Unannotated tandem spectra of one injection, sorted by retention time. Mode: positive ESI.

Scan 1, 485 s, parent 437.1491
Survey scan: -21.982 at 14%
|| n || m/e || relative abundance ||
|| 1 || 70.0669 || 600 ||
|| 2 || 84.0804 || 200 ||
|| 3 || 112.0500 || 200 ||
|| 4 || 116.0719 || 600 ||
|| 5 || 122.0203 || 200 ||
|| 6 || 142.9497 || 400 ||
|| 7 || 159.0531 || 400 ||
|| 8 || 259.1109 || 400 ||
|| 9 || 335.0864 || 400 ||
|| 10 || 437.1522 || 1000 ||

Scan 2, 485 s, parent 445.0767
|| n || m/e || relative abundance ||
|| 1 || 73.0396 || 122 ||
|| 2 || 152.0605 || 245 ||
|| 3 || 153.0585 || 612 ||
|| 4 || 200.0492 || 1000 ||
|| 5 || 242.0585 || 367 ||
|| 6 || 266.0650 || 245 ||
|| 7 || 284.0591 || 245 ||
|| 8 || 302.0800 || 245 ||
|| 9 || 382.0392 || 367 ||
|| 10 || 400.0671 || 490 ||

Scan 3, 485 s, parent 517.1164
|| n || m/e || relative abundance ||
|| 1 || 70.0646 || 143 ||
|| 2 || 129.1005 || 143 ||
|| 3 || 136.0639 || 1000 ||
|| 4 || 155.0766 || 143 ||
|| 5 || 170.0619 || 143 ||
|| 6 || 223.0673 || 143 ||
|| 7 || 348.0609 || 571 ||

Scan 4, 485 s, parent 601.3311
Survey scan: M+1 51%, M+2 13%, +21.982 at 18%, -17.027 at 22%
|| n || m/e || relative abundance ||
|| 1 || 86.0960 || 79 ||
|| 2 || 97.0256 || 79 ||
|| 3 || 129.0942 || 79 ||
|| 4 || 213.1131 || 236 ||
|| 5 || 213.1254 || 236 ||
|| 6 || 310.1762 || 157 ||
|| 7 || 310.1935 || 236 ||
|| 8 || 407.2381 || 1000 ||
|| 9 || 504.2861 || 236 ||
|| 10 || 601.3349 || 837 ||

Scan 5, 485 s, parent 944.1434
|| n || m/e || relative abundance ||
|| 1 || 330.0611 || 56 ||
|| 2 || 335.0813 || 84 ||
|| 3 || 437.1463 || 84 ||
|| 4 || 517.0738 || 56 ||
|| 5 || 517.0962 || 56 ||
|| 6 || 517.1281 || 111 ||
|| 7 || 535.1292 || 56 ||
|| 8 || 535.1649 || 56 ||
|| 9 || 926.1491 || 56 ||
|| 10 || 944.1455 || 1000 ||

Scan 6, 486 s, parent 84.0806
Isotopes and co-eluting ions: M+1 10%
|| n || m/e || relative abundance ||
|| 1 || 56.0520 || 1000 ||

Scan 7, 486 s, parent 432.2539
|| n || m/e || relative abundance ||
|| 1 || 70.0646 || 1000 ||
|| 2 || 89.0561 || 1000 ||
|| 3 || 129.0959 || 500 ||
|| 4 || 133.0810 || 500 ||
|| 5 || 136.0641 || 500 ||
|| 6 || 175.1202 || 1000 ||
|| 7 || 215.1058 || 500 ||
|| 8 || 357.2470 || 500 ||
|| 9 || 357.2656 || 500 ||
|| 10 || 415.2230 || 500 ||

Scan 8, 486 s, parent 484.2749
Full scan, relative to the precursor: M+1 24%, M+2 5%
|| n || m/e || relative abundance ||
|| 1 || 58.0634 || 6 ||
|| 2 || 84.0805 || 51 ||
|| 3 || 128.1095 || 6 ||
|| 4 || 177.0315 || 8 ||
|| 5 || 231.0393 || 8 ||
|| 6 || 351.2459 || 86 ||
|| 7 || 355.0724 || 10 ||
|| 8 || 369.2585 || 18 ||
|| 9 || 482.7603 || 8 ||
|| 10 || 484.2775 || 1000 ||

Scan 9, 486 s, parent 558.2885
|| n || m/e || relative abundance ||
|| 1 || 70.0670 || 400 ||
|| 2 || 72.0785 || 200 ||
|| 3 || 166.0780 || 200 ||
|| 4 || 218.1315 || 200 ||
|| 5 || 369.2368 || 200 ||
|| 6 || 370.1933 || 200 ||
|| 7 || 389.2170 || 200 ||
|| 8 || 484.2868 || 1000 ||

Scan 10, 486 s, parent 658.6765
|| n || m/e || relative abundance ||
|| 1 || 70.0658 || 667 ||
|| 2 || 86.0935 || 1000 ||
|| 3 || 86.0974 || 333 ||
|| 4 || 120.0816 || 667 ||
|| 5 || 129.0991 || 333 ||
|| 6 || 169.1342 || 333 ||
|| 7 || 205.0934 || 333 ||
|| 8 || 365.0231 || 333 ||
|| 9 || 369.1208 || 333 ||
|| 10 || 653.0104 || 667 ||

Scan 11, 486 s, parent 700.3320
|| n || m/e || relative abundance ||
|| 1 || 70.0635 || 1000 ||
|| 2 || 72.0821 || 500 ||
|| 3 || 233.1051 || 500 ||
|| 4 || 426.9967 || 500 ||
|| 5 || 431.2058 || 500 ||
|| 6 || 602.1732 || 500 ||
|| 7 || 624.7957 || 500 ||
|| 8 || 633.8094 || 500 ||
|| 9 || 635.2571 || 500 ||
|| 10 || 683.3093 || 1000 ||

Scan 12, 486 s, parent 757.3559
|| n || m/e || relative abundance ||
|| 1 || 86.0935 || 333 ||
|| 2 || 700.2922 || 333 ||
|| 3 || 700.4075 || 333 ||
|| 4 || 757.3527 || 1000 ||

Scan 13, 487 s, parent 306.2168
|| n || m/e || relative abundance ||
|| 1 || 84.0766 || 1000 ||

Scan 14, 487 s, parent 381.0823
|| n || m/e || relative abundance ||
|| 1 || 72.0761 || 500 ||
|| 2 || 84.0612 || 500 ||
|| 3 || 96.0413 || 500 ||
|| 4 || 130.0813 || 500 ||
|| 5 || 152.0468 || 1000 ||
|| 6 || 170.0547 || 500 ||
|| 7 || 181.1101 || 500 ||
|| 8 || 220.0680 || 1000 ||
|| 9 || 260.1164 || 500 ||
|| 10 || 260.1323 || 500 ||

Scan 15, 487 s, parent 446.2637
|| n || m/e || relative abundance ||
|| 1 || 57.0336 || 333 ||
|| 2 || 60.0547 || 333 ||
|| 3 || 70.0658 || 1000 ||
|| 4 || 86.0935 || 333 ||
|| 5 || 133.0567 || 333 ||
|| 6 || 152.0503 || 667 ||
|| 7 || 154.0617 || 333 ||
|| 8 || 195.0860 || 333 ||
|| 9 || 200.0534 || 667 ||
|| 10 || 401.0518 || 667 ||

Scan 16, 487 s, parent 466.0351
|| n || m/e || relative abundance ||
|| 1 || 44.0477 || 666 ||
|| 2 || 70.0693 || 666 ||
|| 3 || 174.0433 || 666 ||
|| 4 || 190.0240 || 666 ||
|| 5 || 254.1273 || 666 ||
|| 6 || 254.1408 || 666 ||
|| 7 || 287.9878 || 666 ||
|| 8 || 290.0064 || 666 ||
|| 9 || 296.9635 || 666 ||
|| 10 || 298.0591 || 1000 ||

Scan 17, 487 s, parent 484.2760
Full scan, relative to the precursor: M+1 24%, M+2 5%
|| n || m/e || relative abundance ||
|| 1 || 84.0792 || 39 ||
|| 2 || 231.0414 || 6 ||
|| 3 || 351.2433 || 72 ||
|| 4 || 355.0724 || 8 ||
|| 5 || 369.2449 || 11 ||
|| 6 || 484.2775 || 1000 ||

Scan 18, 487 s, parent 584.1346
|| n || m/e || relative abundance ||
|| 1 || 97.0229 || 1000 ||
|| 2 || 120.0816 || 1000 ||
|| 3 || 209.0547 || 500 ||
|| 4 || 274.9771 || 500 ||
|| 5 || 305.0182 || 1000 ||
|| 6 || 307.0143 || 500 ||
|| 7 || 389.1116 || 500 ||
|| 8 || 404.9985 || 500 ||
|| 9 || 509.1073 || 500 ||

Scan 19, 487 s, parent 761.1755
|| n || m/e || relative abundance ||
|| 1 || 84.0818 || 333 ||
|| 2 || 86.0909 || 333 ||
|| 3 || 129.1007 || 333 ||
|| 4 || 225.1585 || 333 ||
|| 5 || 276.1481 || 333 ||
|| 6 || 598.3791 || 333 ||
|| 7 || 707.8651 || 333 ||
|| 8 || 761.1744 || 1000 ||

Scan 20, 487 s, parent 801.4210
|| n || m/e || relative abundance ||
|| 1 || 120.0770 || 201 ||
|| 2 || 129.1007 || 201 ||
|| 3 || 136.0657 || 201 ||
|| 4 || 166.0761 || 201 ||
|| 5 || 366.1408 || 201 ||
|| 6 || 801.4275 || 1000 ||

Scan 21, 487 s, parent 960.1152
|| n || m/e || relative abundance ||
|| 1 || 307.0192 || 65 ||
|| 2 || 330.0742 || 260 ||
|| 3 || 352.1024 || 65 ||
|| 4 || 533.0676 || 65 ||
|| 5 || 556.1031 || 65 ||
|| 6 || 631.0459 || 65 ||
|| 7 || 807.0544 || 195 ||
|| 8 || 942.0751 || 130 ||
|| 9 || 942.1139 || 130 ||
|| 10 || 960.1290 || 1000 ||

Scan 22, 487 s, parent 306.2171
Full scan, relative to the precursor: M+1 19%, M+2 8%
|| n || m/e || relative abundance ||
|| 1 || 70.0634 || 1000 ||
|| 2 || 116.0704 || 500 ||
|| 3 || 128.1078 || 500 ||
|| 4 || 130.0555 || 500 ||

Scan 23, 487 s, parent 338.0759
|| n || m/e || relative abundance ||
|| 1 || 60.0840 || 47 ||
|| 2 || 86.0986 || 173 ||
|| 3 || 104.1042 || 1000 ||
|| 4 || 120.0091 || 47 ||
|| 5 || 124.9968 || 62 ||
|| 6 || 155.0171 || 78 ||
|| 7 || 184.0701 || 131 ||
|| 8 || 240.9099 || 92 ||
|| 9 || 240.9164 || 47 ||
|| 10 || 320.0590 || 78 ||

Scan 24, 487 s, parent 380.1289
|| n || m/e || relative abundance ||
|| 1 || 70.0622 || 553 ||
|| 2 || 99.0542 || 276 ||
|| 3 || 124.0778 || 276 ||
|| 4 || 142.0791 || 415 ||
|| 5 || 147.0275 || 415 ||
|| 6 || 149.0724 || 276 ||
|| 7 || 151.9860 || 691 ||
|| 8 || 184.1025 || 415 ||
|| 9 || 259.1245 || 415 ||
|| 10 || 380.1272 || 1000 ||

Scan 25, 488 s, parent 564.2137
|| n || m/e || relative abundance ||
|| 1 || 70.0646 || 750 ||
|| 2 || 102.0583 || 500 ||
|| 3 || 185.0953 || 500 ||
|| 4 || 213.0905 || 750 ||
|| 5 || 324.1294 || 500 ||
|| 6 || 342.1196 || 1000 ||
|| 7 || 342.1352 || 1000 ||
|| 8 || 392.8679 || 500 ||
|| 9 || 450.0113 || 500 ||
|| 10 || 465.9854 || 500 ||

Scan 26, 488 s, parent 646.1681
|| n || m/e || relative abundance ||
|| 1 || 70.0634 || 500 ||
|| 2 || 86.0986 || 1000 ||
|| 3 || 120.0815 || 500 ||
|| 4 || 137.0607 || 500 ||
|| 5 || 229.1207 || 500 ||
|| 6 || 243.0652 || 500 ||
|| 7 || 253.0753 || 500 ||
|| 8 || 274.0827 || 500 ||
|| 9 || 355.0535 || 1000 ||
|| 10 || 628.1505 || 1000 ||

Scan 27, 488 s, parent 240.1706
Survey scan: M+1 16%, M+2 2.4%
|| n || m/e || relative abundance ||
|| 1 || 58.0719 || 1000 ||
|| 2 || 127.0633 || 1000 ||
|| 3 || 128.1093 || 1000 ||

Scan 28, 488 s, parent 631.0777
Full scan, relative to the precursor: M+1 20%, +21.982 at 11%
|| n || m/e || relative abundance ||
|| 1 || 56.0488 || 49 ||
|| 2 || 70.0646 || 148 ||
|| 3 || 84.0791 || 49 ||
|| 4 || 97.0325 || 49 ||
|| 5 || 129.1021 || 49 ||
|| 6 || 130.0795 || 99 ||
|| 7 || 147.1109 || 1000 ||
|| 8 || 308.0317 || 49 ||
|| 9 || 340.0693 || 49 ||
|| 10 || 383.1689 || 49 ||

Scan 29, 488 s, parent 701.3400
|| n || m/e || relative abundance ||
|| 1 || 70.0634 || 333 ||
|| 2 || 273.1599 || 333 ||
|| 3 || 491.2193 || 333 ||
|| 4 || 565.2962 || 333 ||
|| 5 || 603.1177 || 333 ||
|| 6 || 701.3480 || 1000 ||

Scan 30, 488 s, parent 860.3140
|| n || m/e || relative abundance ||
|| 1 || 101.0684 || 250 ||
|| 2 || 204.0902 || 1000 ||
|| 3 || 204.1042 || 250 ||
|| 4 || 316.1367 || 250 ||
|| 5 || 323.2193 || 250 ||
|| 6 || 366.1485 || 500 ||
|| 7 || 518.3016 || 250 ||
|| 8 || 569.1818 || 250 ||
|| 9 || 744.8089 || 250 ||
|| 10 || 827.4000 || 250 ||

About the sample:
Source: Homo sapiens
Instrument: ABI Sciex 6600 TripleTOF
Run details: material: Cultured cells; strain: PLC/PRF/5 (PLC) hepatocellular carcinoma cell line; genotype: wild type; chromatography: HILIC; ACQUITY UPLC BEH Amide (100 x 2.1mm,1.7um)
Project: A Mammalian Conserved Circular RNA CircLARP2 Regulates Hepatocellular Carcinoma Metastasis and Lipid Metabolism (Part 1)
